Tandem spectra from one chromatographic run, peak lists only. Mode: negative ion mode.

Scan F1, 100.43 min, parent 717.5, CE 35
peakList = [(717.8,75),(701.5,18),(700.7,53),(699.4,61),(685.6,16),(681.9,21),(679.8,40),(675.4,32),(605.5,20),(589.7,39),(578.4,43),(411.4,17),(384.5,16),(369.3,23),(337.3,17),(295.3,100),(294.2,17),(293.3,20)]

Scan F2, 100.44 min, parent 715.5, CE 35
peakList = [(697.6,64),(696.5,100),(679.4,18),(678.6,13),(677.6,11),(648.6,23),(640.7,8),(581.0,7),(552.6,7),(433.5,7),(403.4,7),(333.3,7),(316.2,7),(295.4,15),(294.2,7),(293.1,15),(282.1,23),(279.2,28)]

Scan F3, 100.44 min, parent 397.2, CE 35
peakList = [(379.3,100),(367.6,8),(361.1,29),(354.1,7),(353.3,95),(351.4,73),(343.5,43),(339.4,18),(337.2,7),(335.3,19),(329.4,31),(325.3,25),(309.5,13),(297.4,7),(281.4,22),(268.6,9),(240.1,6),(151.0,5)]

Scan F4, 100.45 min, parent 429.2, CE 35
peakList = [(414.3,8),(411.3,17),(399.4,7),(395.3,100),(393.3,6),(385.1,23),(383.1,7),(365.3,20),(364.5,9),(343.3,7),(341.3,30),(339.3,20),(333.3,5),(325.2,10),(321.5,9),(320.5,13),(281.3,7),(275.3,16)]

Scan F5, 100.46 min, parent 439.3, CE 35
peakList = [(422.5,18),(421.3,100),(420.6,30),(409.4,25),(403.4,8),(402.2,9),(395.4,28),(394.6,12),(393.3,14),(380.5,8),(378.4,9),(377.3,66),(241.2,10),(198.0,34),(197.1,30),(196.0,47),(174.8,16),(140.1,8)]

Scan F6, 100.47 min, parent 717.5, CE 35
peakList = [(702.1,33),(700.7,44),(699.3,39),(681.9,15),(681.2,51),(679.4,67),(673.5,26),(660.6,17),(643.7,25),(637.6,25),(607.4,17),(435.3,17),(331.6,33),(330.3,29),(329.3,21),(311.3,20),(295.4,100),(293.4,22)]

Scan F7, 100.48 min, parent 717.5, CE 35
peakList = [(701.8,72),(700.9,52),(683.9,40),(682.9,49),(680.6,54),(675.5,48),(674.6,48),(673.5,34),(661.7,39),(659.3,42),(657.8,100),(629.3,35),(590.6,44),(313.2,39),(297.2,39),(296.3,37),(295.4,70),(279.2,48)]

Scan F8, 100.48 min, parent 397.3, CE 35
peakList = [(380.3,7),(379.3,100),(377.3,9),(367.4,10),(361.2,7),(359.2,7),(355.2,14),(354.1,14),(353.3,64),(351.5,88),(343.4,90),(339.4,51),(335.4,14),(329.0,16),(325.4,49),(321.1,7),(285.2,9),(281.3,26)]

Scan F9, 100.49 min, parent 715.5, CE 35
peakList = [(697.7,46),(696.6,100),(679.4,25),(678.4,16),(669.6,11),(658.9,13),(649.7,7),(648.5,9),(580.6,7),(465.6,10),(461.4,13),(433.4,17),(431.3,10),(294.3,7),(293.3,12),(282.4,20),(281.3,9),(277.5,7)]

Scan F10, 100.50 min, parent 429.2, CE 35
peakList = [(413.3,4),(411.7,7),(411.0,14),(399.4,3),(395.4,100),(385.3,27),(384.5,5),(383.4,10),(367.4,8),(365.5,17),(364.6,5),(357.3,7),(341.4,35),(339.4,8),(325.4,4),(321.2,4),(275.3,20),(263.4,5)]

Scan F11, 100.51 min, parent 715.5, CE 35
peakList = [(697.6,45),(696.5,100),(679.4,22),(671.6,18),(669.3,30),(659.4,14),(648.5,14),(640.8,10),(579.6,8),(433.4,12),(417.6,8),(388.3,9),(383.2,10),(295.3,13),(294.3,13),(293.4,27),(281.4,33),(279.1,8)]

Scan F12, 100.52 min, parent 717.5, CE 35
peakList = [(701.4,53),(681.8,25),(675.5,49),(673.3,38),(661.4,18),(657.9,33),(656.6,22),(611.0,19),(607.3,17),(591.5,22),(559.4,19),(409.3,26),(328.9,26),(327.2,19),(306.6,20),(296.6,21),(295.5,100),(255.3,16)]

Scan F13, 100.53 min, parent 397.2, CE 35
peakList = [(391.0,8),(380.2,24),(379.3,71),(367.3,8),(361.1,13),(359.0,11),(355.4,10),(354.4,13),(353.3,52),(351.3,78),(343.4,100),(339.5,38),(337.2,10),(335.5,7),(325.4,43),(281.2,9),(255.3,8),(230.4,7)]

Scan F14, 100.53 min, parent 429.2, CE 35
peakList = [(411.4,25),(410.5,7),(395.4,100),(393.4,10),(385.4,75),(384.7,10),(383.4,10),(367.2,6),(365.4,16),(357.5,8),(355.2,19),(341.3,79),(339.4,47),(333.5,7),(323.4,10),(321.4,11),(281.1,19),(275.3,38)]

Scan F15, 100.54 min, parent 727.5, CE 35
peakList = [(692.4,10),(690.0,6),(682.3,43),(681.2,100),(608.6,13),(607.4,10),(590.6,5),(465.3,5),(447.4,9),(437.4,5),(431.3,11),(391.4,6),(329.4,19),(311.4,14),(296.4,19),(295.3,81),(279.2,9),(277.2,6)]

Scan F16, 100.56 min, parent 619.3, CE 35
peakList = [(601.4,4),(583.6,3),(439.3,44),(437.3,3),(436.4,20),(315.1,40),(303.4,100),(259.4,7),(241.0,22),(223.0,4)]

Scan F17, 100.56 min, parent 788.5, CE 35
peakList = [(751.7,2),(750.6,4),(727.6,5),(526.2,4),(508.4,6),(476.4,10),(458.2,27),(457.2,32),(456.2,18),(455.1,2),(329.3,100),(281.4,2),(279.3,57)]

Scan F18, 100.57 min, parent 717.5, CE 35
peakList = [(701.5,68),(700.7,34),(683.6,25),(682.9,100),(677.5,56),(675.5,24),(674.6,49),(657.9,50),(651.2,42),(643.7,25),(590.7,23),(576.0,30),(467.7,29),(463.1,25),(447.7,31),(437.4,24),(314.5,23),(296.5,45)]

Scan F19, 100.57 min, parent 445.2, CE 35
peakList = [(429.7,23),(427.7,24),(427.0,70),(409.3,60),(408.4,43),(407.4,51),(401.4,100),(400.3,84),(395.4,47),(389.4,41),(388.5,79),(387.8,24),(385.5,24),(355.2,27),(354.2,50),(353.5,44),(339.3,31),(259.3,28)]

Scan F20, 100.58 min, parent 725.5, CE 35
peakList = [(707.7,13),(680.5,9),(679.5,100),(678.6,63),(671.5,36),(653.5,10),(652.7,9),(651.8,9),(605.6,19),(562.3,11),(465.6,12),(388.5,9),(387.5,24),(385.3,33),(327.4,9),(311.3,48),(309.3,9),(295.3,23)]

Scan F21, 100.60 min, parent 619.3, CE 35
peakList = [(601.5,4),(600.6,3),(583.7,3),(575.7,3),(565.3,3),(457.3,2),(439.3,55),(437.5,2),(436.4,24),(315.1,49),(303.3,100),(259.2,15),(241.0,26),(222.9,6)]

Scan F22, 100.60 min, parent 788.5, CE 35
peakList = [(752.6,3),(751.6,8),(750.6,9),(730.8,2),(526.4,9),(508.5,5),(476.3,12),(458.3,40),(457.2,29),(456.3,29),(455.4,4),(454.3,2),(329.3,100),(279.4,55),(229.0,3)]

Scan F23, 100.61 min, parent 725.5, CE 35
peakList = [(707.4,50),(706.1,16),(679.3,100),(678.5,31),(664.7,13),(653.5,23),(640.8,11),(607.5,11),(605.4,26),(407.4,14),(401.3,17),(388.2,11),(387.3,29),(385.1,13),(311.4,67),(309.3,12),(307.1,14),(295.1,30)]

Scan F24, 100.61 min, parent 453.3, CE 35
peakList = [(435.3,6),(434.5,3),(409.4,3),(407.3,100),(391.5,2)]

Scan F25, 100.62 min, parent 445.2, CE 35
peakList = [(427.3,72),(426.2,21),(409.4,16),(407.3,36),(401.4,98),(400.3,100),(395.6,16),(390.4,28),(389.4,31),(388.5,63),(383.0,36),(355.3,31),(354.5,22),(353.3,57),(336.0,17),(323.5,17),(283.4,19),(277.1,15)]

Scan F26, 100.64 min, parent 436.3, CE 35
peakList = [(417.4,4),(393.4,6),(377.2,3),(239.3,15),(196.0,100),(140.0,4)]

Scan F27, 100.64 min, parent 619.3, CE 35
peakList = [(601.6,3),(439.3,35),(437.4,4),(436.5,15),(315.1,35),(303.3,100),(259.3,12),(241.0,20),(222.9,5),(205.3,2)]

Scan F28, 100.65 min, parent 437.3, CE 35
peakList = [(393.4,7),(240.3,2),(239.3,11),(197.0,6),(196.0,100),(153.0,3),(140.0,4)]

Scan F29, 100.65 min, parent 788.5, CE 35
peakList = [(752.5,8),(750.6,7),(738.3,2),(701.7,3),(608.6,4),(530.7,2),(526.5,4),(508.3,9),(476.3,12),(465.4,2),(458.2,50),(457.2,24),(456.1,35),(329.3,100),(295.5,3),(279.4,69)]

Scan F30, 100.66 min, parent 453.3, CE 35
peakList = [(435.3,4),(407.3,100),(391.3,4)]

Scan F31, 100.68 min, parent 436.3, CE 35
peakList = [(417.3,3),(393.5,8),(392.8,2),(377.4,2),(239.2,12),(196.0,100),(152.9,3),(139.8,4)]

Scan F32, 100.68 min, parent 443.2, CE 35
peakList = [(425.4,46),(424.4,15),(413.3,8),(407.3,51),(399.9,6),(399.2,22),(389.3,25),(388.4,13),(387.4,100),(355.2,18),(353.4,55),(351.3,8),(337.3,11),(335.3,7),(331.3,7),(277.3,11),(255.3,6),(179.0,7)]

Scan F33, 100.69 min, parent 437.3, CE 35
peakList = [(393.5,6),(240.3,3),(239.3,11),(197.1,5),(196.0,100),(152.9,3),(140.0,4)]

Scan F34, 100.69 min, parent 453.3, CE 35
peakList = [(435.2,7),(434.4,3),(417.3,2),(407.4,100),(391.4,2)]

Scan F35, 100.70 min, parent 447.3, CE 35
peakList = [(429.3,49),(411.3,14),(409.3,4),(405.2,22),(403.5,20),(402.6,13),(401.1,31),(389.4,100),(387.6,14),(385.3,11),(375.2,7),(337.4,4),(333.3,5),(301.0,14),(299.3,10),(287.3,4),(283.4,58),(255.3,18)]

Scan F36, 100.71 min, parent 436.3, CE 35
peakList = [(417.4,2),(393.4,10),(375.3,2),(239.3,14),(196.0,100),(152.9,2),(140.0,4)]

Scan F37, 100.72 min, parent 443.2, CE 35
peakList = [(425.5,10),(424.5,12),(407.3,39),(399.4,31),(390.5,6),(389.3,33),(388.4,16),(387.3,100),(370.6,9),(355.3,11),(353.3,40),(341.3,6),(337.3,15),(335.4,14),(327.3,10),(295.5,10),(283.5,8),(277.3,10)]

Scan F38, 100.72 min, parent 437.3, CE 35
peakList = [(393.3,7),(239.3,10),(197.1,6),(196.0,100),(152.9,3),(140.0,4)]

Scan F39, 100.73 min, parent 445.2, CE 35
peakList = [(427.4,83),(409.5,32),(408.6,37),(407.3,66),(403.5,23),(401.3,100),(400.4,58),(390.5,28),(389.3,70),(388.4,97),(383.5,31),(371.8,21),(370.4,28),(356.2,28),(355.3,72),(353.4,68),(337.5,23),(336.5,27)]

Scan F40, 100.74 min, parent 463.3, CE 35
peakList = [(448.4,45),(447.4,100),(446.4,22),(445.4,80),(443.3,6),(435.7,4),(430.6,4),(429.4,4),(427.4,6),(419.4,14),(403.4,38),(402.2,14),(401.4,25),(395.5,4),(371.5,6),(208.9,13),(196.9,6),(196.0,27)]

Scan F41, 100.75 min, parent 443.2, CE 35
peakList = [(425.6,8),(424.9,8),(424.1,10),(407.4,38),(399.4,23),(398.2,7),(392.5,7),(389.5,26),(388.8,8),(387.4,100),(385.1,9),(355.3,19),(353.3,67),(339.3,19),(337.4,27),(335.2,16),(259.1,15),(185.2,11)]

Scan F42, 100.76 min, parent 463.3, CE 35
peakList = [(448.3,41),(447.3,100),(446.5,21),(445.5,61),(444.9,7),(443.0,5),(427.2,4),(419.4,10),(417.4,5),(403.4,16),(401.3,38),(389.4,5),(383.5,7),(371.3,5),(311.5,4),(265.2,9),(209.0,8),(196.1,54)]

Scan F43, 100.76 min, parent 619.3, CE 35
peakList = [(601.5,5),(584.7,5),(583.5,2),(575.5,2),(538.5,2),(457.4,4),(440.2,15),(439.2,46),(429.4,2),(316.1,5),(315.2,38),(304.4,19),(303.3,100),(260.3,2),(259.2,13),(241.1,25),(223.1,3)]

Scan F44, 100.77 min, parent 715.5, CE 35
peakList = [(700.5,47),(699.6,75),(698.7,38),(697.2,53),(682.4,35),(681.3,94),(679.6,35),(671.4,100),(670.3,36),(659.5,44),(658.9,65),(655.8,37),(654.4,29),(434.4,26),(395.3,33),(311.4,38),(295.3,37),(293.2,81)]

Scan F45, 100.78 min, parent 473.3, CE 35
peakList = [(458.5,11),(457.1,7),(455.8,4),(455.1,7),(443.4,6),(429.5,100),(427.6,6),(426.9,18),(418.8,5),(401.4,57),(399.3,5),(373.3,3),(369.8,4),(326.1,6),(281.4,42),(205.1,4),(150.9,13),(149.0,4)]

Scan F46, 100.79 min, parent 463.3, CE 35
peakList = [(448.4,24),(447.3,100),(446.5,30),(445.3,62),(434.0,3),(427.3,8),(419.7,8),(419.0,7),(405.7,3),(403.3,9),(402.3,8),(401.3,32),(389.5,6),(281.3,3),(265.2,14),(209.0,10),(196.1,35),(195.4,4)]

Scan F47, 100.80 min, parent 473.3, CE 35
peakList = [(458.6,5),(457.5,11),(455.3,38),(437.3,10),(429.4,100),(428.2,8),(427.2,14),(419.2,15),(415.7,6),(405.5,9),(401.4,25),(376.9,5),(367.4,4),(327.1,5),(325.4,5),(281.4,56),(225.2,5),(151.1,13)]

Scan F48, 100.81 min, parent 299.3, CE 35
peakList = [(283.1,9),(281.2,100),(280.2,14),(279.3,6),(263.3,20),(255.4,18),(254.4,28),(253.3,57),(252.6,3),(239.3,4),(237.2,3),(227.3,13),(225.2,3),(200.0,3),(185.0,3)]

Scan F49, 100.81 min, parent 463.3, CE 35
peakList = [(449.3,20),(448.4,24),(447.3,43),(446.4,11),(445.5,9),(437.2,2),(420.5,9),(418.3,2),(403.4,100),(375.4,2)]

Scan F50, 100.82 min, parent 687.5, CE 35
peakList = [(687.5,2),(669.5,100),(641.7,19),(628.9,3),(621.5,12),(619.4,31),(607.5,3),(587.5,2),(575.5,3),(431.2,5),(409.3,3),(395.5,2),(391.3,3),(357.3,2),(295.2,6),(293.3,10),(265.5,3),(255.2,28)]

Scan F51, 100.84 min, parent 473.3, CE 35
peakList = [(459.5,5),(457.4,7),(455.5,19),(447.7,5),(435.4,10),(429.4,57),(427.1,13),(419.3,8),(418.1,5),(415.2,7),(411.8,5),(401.5,26),(399.3,5),(383.2,4),(281.4,100),(227.3,6),(204.8,8),(151.0,6)]

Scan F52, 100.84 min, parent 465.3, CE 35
peakList = [(450.4,5),(449.4,18),(448.4,23),(447.2,79),(422.5,3),(421.2,15),(419.3,5),(405.6,3),(404.5,26),(403.4,100),(391.4,3),(385.4,6),(375.3,5),(337.4,2),(210.9,5),(196.1,3)]

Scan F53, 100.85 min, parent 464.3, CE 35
peakList = [(449.2,23),(448.3,33),(447.4,46),(446.4,21),(445.4,6),(444.6,2),(428.2,3),(420.4,14),(404.3,3),(403.4,100),(402.4,4),(279.2,5),(211.0,4),(210.0,3),(208.9,5),(196.1,2)]

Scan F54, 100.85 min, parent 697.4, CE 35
peakList = [(679.4,58),(678.4,40),(661.7,80),(651.1,54),(643.4,35),(638.9,31),(623.5,36),(621.6,64),(604.6,33),(597.5,21),(565.4,28),(452.1,24),(401.5,59),(395.5,23),(377.6,41),(329.7,45),(295.3,100),(277.5,28)]

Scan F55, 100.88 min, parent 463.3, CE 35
peakList = [(450.4,6),(449.4,20),(448.3,31),(447.4,53),(446.6,18),(421.4,14),(420.4,3),(419.5,6),(411.2,3),(405.7,3),(404.4,19),(403.4,100),(402.6,5),(393.4,3),(375.4,3),(211.0,5),(196.0,3)]

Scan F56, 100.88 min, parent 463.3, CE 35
peakList = [(449.3,26),(448.4,27),(447.4,73),(446.5,15),(445.3,29),(428.3,3),(420.6,7),(419.8,10),(418.3,2),(403.3,100),(401.5,5),(375.5,4),(279.2,3),(211.0,2),(208.9,5),(196.2,4),(140.0,4)]

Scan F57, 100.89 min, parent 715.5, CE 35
peakList = [(699.6,16),(697.6,79),(696.6,100),(679.2,31),(678.1,15),(671.6,23),(669.4,16),(668.0,13),(648.5,20),(647.6,17),(461.6,12),(432.3,17),(431.3,24),(296.9,14),(295.3,14),(293.4,19),(282.4,13),(281.3,39)]

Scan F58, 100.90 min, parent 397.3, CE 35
peakList = [(379.4,100),(367.4,4),(361.4,11),(359.5,3),(353.2,11),(351.5,3),(343.5,31),(339.4,8),(335.3,12),(329.2,5),(327.5,4),(325.3,21),(194.7,2)]

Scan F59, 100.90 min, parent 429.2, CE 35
peakList = [(413.0,24),(411.4,75),(387.7,16),(385.6,35),(384.4,14),(369.2,13),(367.5,16),(364.6,20),(357.3,37),(343.4,28),(341.3,100),(339.3,100),(325.3,21),(320.3,36),(297.3,18),(281.3,64),(263.3,16),(179.1,16)]

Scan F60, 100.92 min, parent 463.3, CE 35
peakList = [(450.3,3),(449.4,21),(448.3,32),(447.4,58),(446.3,9),(436.1,2),(421.5,9),(419.3,3),(407.2,2),(405.3,2),(404.4,18),(403.3,100),(376.5,4),(375.3,3),(279.2,4),(208.7,3)]

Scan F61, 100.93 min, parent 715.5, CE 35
peakList = [(699.5,10),(697.7,31),(696.6,100),(679.5,11),(671.6,18),(668.7,25),(661.0,6),(659.6,10),(657.4,18),(648.4,15),(587.4,6),(493.1,7),(433.4,8),(391.5,7),(367.2,8),(293.5,8),(281.3,24),(253.3,9)]

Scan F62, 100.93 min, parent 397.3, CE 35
peakList = [(379.4,100),(377.4,3),(361.2,4),(358.9,2),(355.2,4),(353.3,24),(351.4,12),(343.4,50),(339.6,7),(337.4,5),(335.5,11),(325.3,19),(309.4,4),(305.0,3),(299.3,2),(220.2,3),(192.2,3),(114.1,2)]

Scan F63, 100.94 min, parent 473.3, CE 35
peakList = [(460.4,22),(459.7,27),(457.3,61),(456.0,49),(444.5,22),(438.5,32),(430.4,34),(429.2,35),(428.1,42),(419.9,14),(414.3,10),(402.2,22),(282.3,100),(281.3,53),(267.4,13),(225.0,15),(206.0,15),(205.0,13)]

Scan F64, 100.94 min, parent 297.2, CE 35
peakList = [(279.3,36),(253.3,100),(251.2,79),(225.1,2),(183.1,12)]

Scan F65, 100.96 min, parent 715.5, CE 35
peakList = [(697.5,28),(696.6,100),(680.5,10),(679.5,21),(678.8,7),(677.5,7),(671.9,7),(649.0,7),(639.7,7),(467.4,7),(435.3,7),(432.3,6),(393.4,10),(295.4,9),(293.4,11),(282.4,18),(281.3,23),(277.3,9)]

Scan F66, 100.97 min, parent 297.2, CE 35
peakList = [(279.2,45),(253.3,96),(251.3,100),(183.0,9)]

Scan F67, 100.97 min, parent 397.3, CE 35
peakList = [(379.4,77),(377.4,7),(361.2,6),(359.3,5),(354.0,5),(353.2,43),(351.5,14),(343.3,100),(335.5,41),(329.4,6),(325.4,43),(309.3,4),(297.1,10),(285.5,6),(283.6,4),(282.4,12),(265.1,9),(183.2,6)]

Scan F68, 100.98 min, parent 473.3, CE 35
peakList = [(459.5,9),(457.0,69),(455.6,20),(447.5,17),(444.6,31),(443.5,49),(433.1,17),(431.6,9),(430.4,58),(429.4,10),(428.3,12),(427.5,15),(419.9,24),(416.4,8),(406.4,31),(384.1,7),(282.4,100),(281.1,22)]

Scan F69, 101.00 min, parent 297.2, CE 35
peakList = [(279.3,27),(253.3,62),(251.3,100),(183.0,6)]

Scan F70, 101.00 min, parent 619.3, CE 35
peakList = [(601.5,8),(600.6,6),(583.5,9),(582.5,5),(581.2,3),(565.4,3),(563.3,2),(439.3,38),(437.4,3),(436.5,20),(435.7,6),(429.5,2),(315.1,38),(303.3,100),(259.2,4),(241.1,28),(223.0,2),(205.2,3)]

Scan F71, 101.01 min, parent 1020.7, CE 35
peakList = [(1002.6,100),(984.7,13),(845.6,2),(794.4,4),(776.6,6),(678.6,20),(665.6,2),(452.5,6),(339.3,5)]

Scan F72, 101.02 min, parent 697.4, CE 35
peakList = [(679.5,100),(678.8,30),(661.6,39),(659.1,47),(650.5,19),(639.6,25),(635.5,19),(629.3,25),(625.7,22),(623.5,35),(522.4,19),(444.3,16),(388.4,18),(379.2,18),(351.2,23),(329.5,25),(311.5,20),(295.4,72)]

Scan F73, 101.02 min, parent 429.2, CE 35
peakList = [(413.2,12),(411.9,10),(411.2,78),(393.3,10),(385.3,20),(384.3,14),(383.3,9),(379.5,13),(369.4,10),(357.3,17),(345.4,12),(341.4,100),(339.3,60),(325.3,14),(320.3,38),(281.3,31),(263.3,28),(177.0,10)]

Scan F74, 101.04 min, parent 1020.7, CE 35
peakList = [(1002.6,100),(984.8,16),(845.5,3),(794.6,4),(776.5,4),(678.5,23),(452.4,4),(339.3,4)]

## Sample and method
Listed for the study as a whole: food metagenome, blank sample
Acquired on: LTQ-FT (Thermo Fisher Scientific)
This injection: food: Pork hum; organism: food metagenome
Title: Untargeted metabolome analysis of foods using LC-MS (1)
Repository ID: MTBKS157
